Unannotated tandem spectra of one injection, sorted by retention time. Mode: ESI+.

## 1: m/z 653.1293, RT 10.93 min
M/Z | 87.044 | 99.080 | 108.086 | 115.076 | 117.090 | 137.107 | 157.123 | 166.127 | 175.132 | 186.123 | 233.175 | 244.164 | 291.217 | 331.206 | 337.103 | 338.105 | 387.240 | 389.251 | 447.292 | 475.285 | 487.323 | 505.331 | 506.341 | 546.370 | 563.375 | 564.373 | 621.415 | 622.418 | 649.437 | 649.772 | 650.107 | 651.436
RelativeIntensity | 210 | 145 | 413 | 167 | 355 | 246 | 239 | 104 | 230 | 109 | 90 | 67 | 84 | 76 | 999 | 238 | 63 | 180 | 291 | 67 | 80 | 269 | 97 | 71 | 122 | 72 | 147 | 73 | 117 | 257 | 90 | 106

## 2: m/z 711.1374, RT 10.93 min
M/Z | 175.132 | 287.147 | 309.190 | 331.213 | 337.100 | 365.131 | 366.137 | 367.136 | 389.253 | 408.255 | 409.268 | 416.761 | 438.783 | 445.269 | 447.288 | 468.315 | 474.297 | 474.798 | 487.319 | 503.317 | 505.332 | 516.347 | 520.316 | 532.342 | 554.367 | 561.866 | 603.401 | 621.404 | 661.442 | 661.778 | 667.447 | 667.786 | 668.123 | 668.461 | 686.123 | 711.139
RelativeIntensity | 16 | 19 | 23 | 25 | 15 | 58 | 62 | 16 | 17 | 15 | 22 | 14 | 22 | 33 | 32 | 16 | 15 | 16 | 17 | 32 | 18 | 16 | 14 | 31 | 19 | 18 | 14 | 17 | 23 | 20 | 72 | 63 | 45 | 17 | 17 | 999

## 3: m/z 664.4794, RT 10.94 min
M/Z | 117.091 | 157.103 | 175.132 | 186.123 | 233.174 | 313.196 | 331.208 | 351.222 | 371.238 | 380.243 | 380.746 | 389.249 | 409.264 | 409.765 | 438.285 | 438.785 | 447.291 | 448.294 | 467.306 | 467.808 | 496.326 | 496.825 | 503.318 | 505.332 | 506.335 | 525.345 | 525.848 | 554.370 | 563.374 | 564.376 | 621.416 | 622.419
RelativeIntensity | 515 | 216 | 341 | 249 | 202 | 314 | 265 | 368 | 280 | 705 | 247 | 793 | 760 | 429 | 899 | 375 | 999 | 244 | 790 | 493 | 609 | 297 | 211 | 688 | 210 | 476 | 338 | 441 | 692 | 210 | 768 | 259

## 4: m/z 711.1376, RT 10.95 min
M/Z | 117.090 | 287.145 | 337.107 | 345.189 | 365.133 | 366.138 | 367.139 | 387.233 | 401.228 | 409.262 | 445.279 | 447.289 | 467.308 | 474.295 | 503.320 | 505.333 | 506.340 | 516.339 | 525.349 | 532.348 | 532.845 | 554.356 | 561.356 | 619.399 | 648.417 | 661.451 | 667.453 | 667.776 | 668.116 | 668.449 | 679.454 | 686.458 | 691.790 | 693.456 | 711.138
RelativeIntensity | 24 | 19 | 13 | 32 | 30 | 51 | 12 | 13 | 12 | 17 | 12 | 24 | 15 | 33 | 20 | 27 | 13 | 12 | 15 | 15 | 13 | 19 | 24 | 17 | 13 | 22 | 55 | 44 | 43 | 21 | 18 | 16 | 12 | 14 | 999

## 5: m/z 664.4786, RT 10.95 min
M/Z | 117.091 | 157.103 | 157.121 | 175.133 | 186.123 | 233.173 | 313.196 | 331.207 | 351.223 | 371.238 | 380.243 | 380.744 | 389.249 | 409.264 | 409.766 | 429.280 | 437.276 | 438.285 | 438.788 | 447.290 | 448.292 | 467.306 | 467.809 | 496.326 | 496.828 | 505.333 | 506.334 | 525.349 | 525.851 | 554.368 | 563.372 | 564.380 | 621.415 | 622.418
RelativeIntensity | 520 | 304 | 220 | 402 | 366 | 255 | 417 | 341 | 310 | 347 | 585 | 289 | 805 | 925 | 437 | 229 | 208 | 914 | 544 | 999 | 237 | 813 | 433 | 651 | 365 | 726 | 246 | 538 | 299 | 325 | 652 | 211 | 845 | 291

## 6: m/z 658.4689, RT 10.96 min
M/Z | 117.091 | 157.102 | 175.132 | 186.123 | 233.172 | 313.196 | 322.201 | 331.207 | 342.216 | 351.222 | 351.724 | 371.237 | 380.244 | 380.745 | 389.249 | 400.258 | 409.266 | 409.765 | 429.279 | 438.284 | 438.788 | 439.290 | 445.274 | 447.291 | 448.294 | 467.306 | 467.808 | 496.325 | 496.829 | 505.332 | 525.348 | 525.849 | 554.368 | 563.372 | 583.390 | 621.416
RelativeIntensity | 536 | 338 | 398 | 224 | 252 | 416 | 173 | 309 | 279 | 485 | 175 | 330 | 723 | 301 | 731 | 212 | 999 | 454 | 214 | 945 | 499 | 231 | 208 | 930 | 167 | 983 | 391 | 709 | 309 | 479 | 588 | 250 | 360 | 261 | 226 | 312

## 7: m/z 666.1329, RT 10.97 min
M/Z | 117.091 | 175.132 | 186.123 | 313.196 | 331.206 | 351.222 | 371.239 | 380.243 | 380.744 | 389.249 | 390.253 | 409.264 | 409.766 | 438.285 | 438.788 | 447.290 | 448.294 | 467.307 | 467.808 | 496.325 | 496.828 | 505.331 | 506.338 | 525.348 | 525.849 | 554.370 | 563.373 | 564.378 | 621.416 | 622.418
RelativeIntensity | 450 | 396 | 322 | 376 | 300 | 407 | 308 | 576 | 242 | 911 | 199 | 925 | 427 | 855 | 488 | 999 | 269 | 778 | 389 | 531 | 399 | 904 | 198 | 535 | 298 | 274 | 607 | 284 | 940 | 297

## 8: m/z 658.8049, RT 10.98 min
M/Z | 117.091 | 157.103 | 157.119 | 175.132 | 186.123 | 233.174 | 313.197 | 322.201 | 331.208 | 342.216 | 351.222 | 351.723 | 371.236 | 380.243 | 380.747 | 389.248 | 390.250 | 400.260 | 409.264 | 409.764 | 429.281 | 438.285 | 438.787 | 447.290 | 448.292 | 467.306 | 467.807 | 496.326 | 496.828 | 505.332 | 525.347 | 525.852 | 554.366 | 563.374 | 583.386 | 621.416
RelativeIntensity | 504 | 179 | 135 | 348 | 267 | 217 | 373 | 156 | 219 | 211 | 470 | 146 | 267 | 696 | 281 | 630 | 167 | 203 | 707 | 385 | 193 | 999 | 419 | 693 | 185 | 902 | 510 | 709 | 318 | 397 | 396 | 233 | 290 | 234 | 152 | 236

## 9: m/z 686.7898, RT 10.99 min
M/Z | 667.449 | 667.784 | 668.120 | 668.449 | 668.786 | 679.456 | 686.795
RelativeIntensity | 863 | 963 | 519 | 180 | 82 | 46 | 999

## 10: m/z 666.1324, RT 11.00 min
M/Z | 81.032 | 117.091 | 157.102 | 175.132 | 186.123 | 233.172 | 313.196 | 331.206 | 342.217 | 351.222 | 371.240 | 380.244 | 380.746 | 389.249 | 409.264 | 409.767 | 438.284 | 438.787 | 447.290 | 448.294 | 467.305 | 467.806 | 496.328 | 496.828 | 505.331 | 525.346 | 525.848 | 554.367 | 563.375 | 564.379 | 621.415 | 622.418
RelativeIntensity | 209 | 539 | 205 | 376 | 245 | 214 | 270 | 256 | 219 | 309 | 342 | 588 | 291 | 846 | 813 | 337 | 777 | 401 | 999 | 224 | 742 | 404 | 563 | 328 | 716 | 480 | 302 | 375 | 684 | 204 | 748 | 280

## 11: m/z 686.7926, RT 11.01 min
M/Z | 409.261 | 438.287 | 505.337 | 667.451 | 667.784 | 668.118 | 668.454 | 668.792 | 686.796
RelativeIntensity | 28 | 21 | 27 | 490 | 527 | 259 | 114 | 39 | 999

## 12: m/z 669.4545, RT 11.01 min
M/Z | 667.450 | 667.784
RelativeIntensity | 935 | 999

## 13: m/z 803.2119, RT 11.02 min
M/Z | 233.170 | 273.184 | 342.219 | 351.227 | 365.142 | 380.242 | 380.741 | 409.266 | 438.283 | 467.305 | 467.804 | 496.328 | 496.821 | 503.308 | 525.352 | 525.852 | 545.366 | 554.876 | 583.387 | 583.894 | 621.405 | 667.454 | 667.783 | 668.122 | 668.462 | 679.458 | 737.497 | 783.536 | 783.866 | 784.161 | 784.208 | 784.542 | 784.874 | 785.196 | 795.548 | 803.214
RelativeIntensity | 16 | 22 | 15 | 15 | 15 | 16 | 15 | 46 | 37 | 27 | 23 | 36 | 15 | 20 | 21 | 17 | 19 | 15 | 32 | 19 | 16 | 74 | 63 | 25 | 48 | 30 | 29 | 40 | 38 | 16 | 34 | 21 | 18 | 14 | 23 | 999

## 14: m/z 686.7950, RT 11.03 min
M/Z | 117.092 | 389.246 | 409.262 | 438.290 | 447.284 | 467.307 | 496.331 | 505.332 | 563.374 | 621.411 | 667.449 | 667.784 | 668.117 | 668.454 | 668.781 | 679.457 | 686.796
RelativeIntensity | 19 | 15 | 18 | 15 | 22 | 13 | 14 | 13 | 15 | 16 | 287 | 273 | 143 | 60 | 23 | 24 | 999

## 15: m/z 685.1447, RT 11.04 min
M/Z | 117.090 | 157.122 | 351.226 | 380.243 | 387.235 | 409.261 | 438.280 | 445.271 | 447.295 | 467.305 | 467.801 | 496.325 | 496.829 | 505.333 | 554.366 | 563.371 | 583.889 | 621.422 | 667.449 | 667.784 | 668.119 | 668.451 | 668.789 | 677.449 | 679.450 | 682.124 | 682.782
RelativeIntensity | 59 | 54 | 53 | 113 | 57 | 107 | 146 | 74 | 107 | 92 | 61 | 70 | 52 | 83 | 55 | 74 | 68 | 66 | 999 | 736 | 478 | 240 | 81 | 53 | 111 | 54 | 63

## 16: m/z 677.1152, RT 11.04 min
M/Z | 115.074 | 117.091 | 185.117 | 313.194 | 337.102 | 338.107 | 365.134 | 366.137 | 379.233 | 380.242 | 389.254 | 408.254 | 409.263 | 437.281 | 438.291 | 438.787 | 445.273 | 447.286 | 466.298 | 467.308 | 467.802 | 495.314 | 496.325 | 496.831 | 524.343 | 525.346 | 553.360 | 554.371 | 563.373 | 621.416 | 661.444 | 661.779 | 673.493 | 674.504 | 675.512 | 677.115
RelativeIntensity | 44 | 70 | 45 | 57 | 261 | 60 | 709 | 131 | 63 | 85 | 78 | 71 | 104 | 88 | 76 | 48 | 57 | 91 | 78 | 65 | 43 | 59 | 87 | 66 | 47 | 77 | 53 | 43 | 68 | 63 | 53 | 53 | 78 | 80 | 82 | 999

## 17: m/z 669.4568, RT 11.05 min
M/Z | 667.449 | 667.784
RelativeIntensity | 937 | 999

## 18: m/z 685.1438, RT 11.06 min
M/Z | 186.123 | 313.195 | 351.224 | 380.244 | 389.248 | 409.267 | 409.767 | 438.284 | 438.785 | 445.279 | 447.290 | 448.296 | 467.306 | 467.806 | 496.323 | 496.830 | 505.333 | 525.349 | 525.850 | 554.360 | 563.375 | 621.413 | 667.449 | 667.784 | 668.122 | 668.454 | 677.450 | 679.459
RelativeIntensity | 80 | 91 | 86 | 104 | 212 | 152 | 124 | 203 | 145 | 78 | 198 | 90 | 123 | 94 | 175 | 109 | 162 | 89 | 103 | 91 | 184 | 152 | 891 | 999 | 364 | 217 | 90 | 188

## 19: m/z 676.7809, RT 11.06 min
M/Z | 115.076 | 117.091 | 157.121 | 175.131 | 337.103 | 365.133 | 366.135 | 380.251 | 387.237 | 389.247 | 408.256 | 409.263 | 409.765 | 437.274 | 438.281 | 438.792 | 445.274 | 447.290 | 466.295 | 467.307 | 495.319 | 496.329 | 505.326 | 525.847 | 554.370 | 563.365 | 583.392 | 621.415 | 661.443 | 661.772 | 662.117 | 673.441 | 673.493 | 674.498 | 676.781
RelativeIntensity | 57 | 51 | 49 | 34 | 237 | 485 | 78 | 55 | 56 | 67 | 50 | 93 | 43 | 66 | 110 | 52 | 38 | 110 | 67 | 88 | 57 | 58 | 36 | 43 | 51 | 32 | 32 | 39 | 54 | 59 | 54 | 55 | 70 | 49 | 999

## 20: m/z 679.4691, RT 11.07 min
M/Z | 115.075 | 117.091 | 175.132 | 331.202 | 337.102 | 351.224 | 365.133 | 366.137 | 379.233 | 380.243 | 389.249 | 408.260 | 409.266 | 409.768 | 437.283 | 438.284 | 438.789 | 445.276 | 447.286 | 466.300 | 467.304 | 467.807 | 495.318 | 496.326 | 496.828 | 505.331 | 525.346 | 554.370 | 621.413 | 661.444 | 661.784 | 662.115 | 676.778 | 677.115 | 677.451 | 677.784
RelativeIntensity | 70 | 77 | 80 | 54 | 301 | 70 | 479 | 170 | 50 | 142 | 102 | 70 | 158 | 63 | 81 | 150 | 81 | 58 | 110 | 56 | 132 | 79 | 55 | 164 | 80 | 94 | 108 | 56 | 55 | 83 | 100 | 65 | 901 | 999 | 816 | 408

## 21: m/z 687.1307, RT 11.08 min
M/Z | 117.091 | 175.132 | 313.197 | 380.243 | 389.249 | 409.261 | 409.767 | 438.286 | 438.786 | 447.289 | 448.292 | 467.305 | 467.805 | 496.326 | 496.824 | 505.332 | 525.345 | 554.366 | 563.379 | 621.411 | 667.450 | 667.785 | 668.120 | 668.448 | 679.458 | 680.463 | 687.131
RelativeIntensity | 7 | 8 | 6 | 11 | 12 | 16 | 7 | 12 | 7 | 20 | 5 | 19 | 6 | 8 | 7 | 13 | 7 | 6 | 10 | 12 | 63 | 62 | 40 | 15 | 14 | 6 | 999

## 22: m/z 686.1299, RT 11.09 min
M/Z | 117.091 | 157.102 | 157.121 | 175.132 | 186.124 | 313.197 | 331.211 | 351.222 | 380.243 | 380.743 | 389.249 | 409.262 | 409.767 | 438.286 | 438.783 | 447.289 | 467.306 | 467.808 | 496.328 | 505.336 | 525.349 | 563.373 | 621.419 | 667.451 | 667.784 | 668.119 | 668.451 | 679.457 | 680.460 | 686.125
RelativeIntensity | 27 | 21 | 20 | 26 | 28 | 27 | 22 | 27 | 53 | 24 | 50 | 55 | 31 | 68 | 28 | 80 | 83 | 39 | 56 | 47 | 43 | 48 | 46 | 205 | 169 | 73 | 32 | 54 | 20 | 999

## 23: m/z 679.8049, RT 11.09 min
M/Z | 99.081 | 115.075 | 117.091 | 157.102 | 233.173 | 313.197 | 337.104 | 365.135 | 366.137 | 371.242 | 380.245 | 380.741 | 389.249 | 408.254 | 409.266 | 409.766 | 437.276 | 438.285 | 438.787 | 445.273 | 447.289 | 467.306 | 467.805 | 496.328 | 496.827 | 505.330 | 525.348 | 525.850 | 563.377 | 621.413 | 661.442 | 676.780 | 677.115 | 677.449 | 677.787 | 678.113
RelativeIntensity | 55 | 96 | 100 | 73 | 86 | 76 | 263 | 534 | 125 | 69 | 127 | 57 | 155 | 67 | 211 | 76 | 88 | 241 | 87 | 72 | 211 | 163 | 78 | 135 | 84 | 108 | 113 | 63 | 92 | 83 | 104 | 827 | 999 | 772 | 275 | 112

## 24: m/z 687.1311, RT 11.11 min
M/Z | 117.091 | 186.123 | 351.222 | 371.237 | 380.242 | 389.246 | 409.263 | 409.766 | 438.285 | 438.784 | 447.291 | 467.308 | 496.325 | 496.827 | 505.331 | 525.349 | 554.367 | 563.371 | 621.413 | 667.449 | 667.784 | 668.117 | 668.454 | 679.454 | 680.457 | 687.130
RelativeIntensity | 6 | 7 | 7 | 5 | 10 | 11 | 14 | 7 | 15 | 8 | 14 | 11 | 12 | 6 | 11 | 8 | 6 | 10 | 11 | 29 | 29 | 16 | 7 | 13 | 5 | 999

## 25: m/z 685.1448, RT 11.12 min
M/Z | 117.090 | 175.131 | 186.123 | 233.174 | 313.196 | 331.210 | 371.238 | 380.243 | 389.249 | 409.264 | 409.762 | 438.285 | 438.785 | 447.292 | 467.305 | 467.806 | 496.326 | 496.828 | 505.331 | 506.334 | 525.346 | 525.848 | 554.367 | 563.373 | 583.390 | 621.419 | 667.448 | 667.784 | 679.457 | 680.462
RelativeIntensity | 308 | 360 | 329 | 233 | 291 | 264 | 262 | 505 | 602 | 668 | 251 | 897 | 392 | 999 | 636 | 318 | 644 | 370 | 587 | 233 | 486 | 247 | 413 | 463 | 260 | 535 | 600 | 783 | 658 | 240

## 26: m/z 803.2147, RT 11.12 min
M/Z | 99.082 | 117.092 | 175.133 | 305.870 | 371.241 | 380.744 | 389.246 | 409.262 | 409.767 | 438.284 | 438.792 | 447.285 | 467.307 | 496.331 | 496.831 | 525.348 | 525.846 | 545.357 | 554.368 | 554.866 | 583.391 | 612.408 | 667.453 | 667.779 | 670.954 | 679.448 | 687.126 | 699.457 | 737.492 | 780.181 | 783.541 | 783.865 | 784.543 | 795.549 | 800.613 | 803.214
RelativeIntensity | 12 | 16 | 22 | 13 | 20 | 21 | 12 | 30 | 19 | 31 | 21 | 13 | 33 | 47 | 14 | 16 | 23 | 15 | 27 | 15 | 17 | 17 | 20 | 18 | 17 | 30 | 18 | 12 | 15 | 12 | 25 | 36 | 15 | 16 | 12 | 999

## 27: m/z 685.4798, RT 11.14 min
M/Z | 117.091 | 157.102 | 175.133 | 313.196 | 331.206 | 351.223 | 371.239 | 380.242 | 389.249 | 409.263 | 409.763 | 438.285 | 438.788 | 447.290 | 467.307 | 467.807 | 496.327 | 496.827 | 505.331 | 525.347 | 525.850 | 554.369 | 554.869 | 563.371 | 621.415 | 667.451 | 667.783 | 679.457 | 680.460
RelativeIntensity | 462 | 277 | 457 | 282 | 300 | 351 | 295 | 631 | 828 | 799 | 397 | 999 | 487 | 773 | 850 | 456 | 711 | 357 | 680 | 537 | 297 | 383 | 278 | 639 | 690 | 445 | 376 | 786 | 274

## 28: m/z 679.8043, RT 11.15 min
M/Z | 117.091 | 157.103 | 175.133 | 186.122 | 233.173 | 313.197 | 337.103 | 342.216 | 351.220 | 365.133 | 371.239 | 380.244 | 380.746 | 389.249 | 409.263 | 409.765 | 438.285 | 438.790 | 447.290 | 467.305 | 467.805 | 496.326 | 496.830 | 505.333 | 525.349 | 525.849 | 554.366 | 563.376 | 583.388 | 603.408 | 621.417 | 661.447 | 676.781 | 677.116 | 677.449 | 677.785
RelativeIntensity | 234 | 156 | 203 | 173 | 171 | 225 | 304 | 132 | 230 | 577 | 163 | 379 | 136 | 405 | 579 | 270 | 595 | 279 | 402 | 544 | 228 | 426 | 248 | 221 | 335 | 172 | 224 | 187 | 179 | 127 | 203 | 158 | 999 | 999 | 804 | 268

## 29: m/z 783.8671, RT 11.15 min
M/Z | 99.080 | 409.263 | 438.285 | 467.303 | 467.811 | 525.843 | 554.365 | 667.451 | 686.132 | 686.791 | 687.118 | 687.456 | 687.790 | 730.159 | 730.501 | 737.480 | 780.508 | 783.868
RelativeIntensity | 19 | 38 | 48 | 60 | 25 | 23 | 25 | 41 | 21 | 25 | 65 | 27 | 29 | 24 | 28 | 19 | 21 | 999

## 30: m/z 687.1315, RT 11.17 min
M/Z | 117.091 | 380.244 | 389.250 | 409.264 | 409.765 | 438.285 | 438.786 | 447.289 | 467.305 | 467.809 | 496.327 | 505.332 | 525.347 | 563.373 | 621.416 | 667.786 | 679.457 | 685.432 | 687.132
RelativeIntensity | 6 | 8 | 10 | 11 | 5 | 11 | 7 | 11 | 10 | 6 | 10 | 9 | 6 | 8 | 10 | 6 | 11 | 20 | 999

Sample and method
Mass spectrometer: maXis
Material: swab
Title: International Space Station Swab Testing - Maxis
